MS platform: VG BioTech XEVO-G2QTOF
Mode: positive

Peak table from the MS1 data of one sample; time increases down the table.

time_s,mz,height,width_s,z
658,228.233,7.8e2,3,-
658,190.958,7.4e2,7,-
658,279.163,4.2e2,1,-
658,616.420,4.0e2,1,-
658,319.303,3.6e2,1,-
658,166.133,3.5e2,0,-
659,179.064,3.6e2,3,-
659,614.484,8.0e2,2,-
659,428.343,4.1e2,1,-
659,198.187,8.0e2,1,-
659,184.171,5.4e2,2,-
659,618.426,3.9e2,0,-
659,109.102,3.4e2,1,-
659,422.351,5.1e2,1,-
659,315.202,4.8e2,1,-
659,339.341,3.5e2,1,-
659,282.282,8.0e2,3,-
659,600.475,6.2e2,1,-
659,197.118,4.3e2,1,-
659,137.098,3.5e2,1,-
659,299.199,5.8e2,1,-
659,495.394,5.8e2,2,-
659,617.400,5.3e2,1,-
659,195.138,4.8e2,1,-
659,212.166,4.5e2,2,-
659,246.230,3.6e2,1,-
659,267.272,3.4e2,1,-
659,289.181,6.5e2,2,1
659,299.204,5.0e2,1,-
659,399.259,4.7e2,1,-
659,497.430,3.8e2,1,-
659,428.335,3.5e2,1,-
659,155.105,3.4e2,1,-
659,496.400,6.3e2,1,-
659,316.202,6.0e2,1,-
659,661.413,5.5e2,1,-
659,399.253,5.3e2,2,-
659,249.148,3.6e2,1,-
659,407.256,7.9e2,2,-
659,617.413,6.6e2,1,-
659,436.290,6.4e2,1,-
659,317.214,6.3e2,1,-
660,167.106,7.3e2,1,-
660,513.418,7.2e2,1,-
660,157.136,5.2e2,1,-
660,125.060,4.9e2,2,-
660,631.406,3.7e2,0,1
660,251.049,7.9e2,2,-
660,85.077,7.6e2,6,-
660,509.406,4.4e2,2,-
660,383.260,3.9e2,1,-
660,171.102,3.6e2,1,-
660,382.247,6.9e2,1,-
660,102.093,6.2e2,3,-
660,233.157,5.1e2,1,-
660,209.153,3.6e2,1,-
660,237.150,6.4e2,1,-
660,341.212,4.7e2,3,-
660,110.022,4.4e2,0,-
660,89.061,4.3e2,1,-
660,242.250,3.9e2,1,-
660,336.326,3.7e2,1,-
660,198.191,3.6e2,1,-
660,151.097,6.1e2,5,-
660,483.407,5.8e2,3,-
660,354.289,4.7e2,1,-
660,443.246,4.2e2,1,-
660,275.257,3.6e2,0,-
660,423.390,3.4e2,1,-
660,199.177,5.4e2,1,-
660,617.429,4.7e2,1,-
660,702.539,3.9e2,1,-
660,198.186,3.6e2,2,-
660,188.959,8.1e2,6,-
660,394.352,6.2e2,1,-
660,497.423,4.9e2,1,-
660,446.120,4.7e2,1,-
660,417.280,4.4e2,2,-
660,111.092,3.4e2,2,-
660,445.120,7.4e2,1,-
660,297.085,4.4e2,1,-
660,103.133,4.3e2,1,-
660,279.157,3.9e2,1,-
660,183.150,3.9e2,3,-
660,223.064,3.9e2,1,-
660,380.338,8.2e2,1,-
660,382.319,4.3e2,2,-
660,297.081,3.8e2,2,-
661,570.452,7.4e2,1,-
661,251.044,5.5e2,1,-
661,133.086,4.6e2,1,-
661,275.262,4.0e2,1,-
661,283.262,3.4e2,1,-
661,394.357,8.1e2,1,-
661,409.363,4.3e2,1,-
661,199.182,4.6e2,1,-
661,509.411,3.9e2,1,-
661,598.496,4.2e2,2,-
661,466.383,4.1e2,1,-
661,89.061,3.9e2,3,-
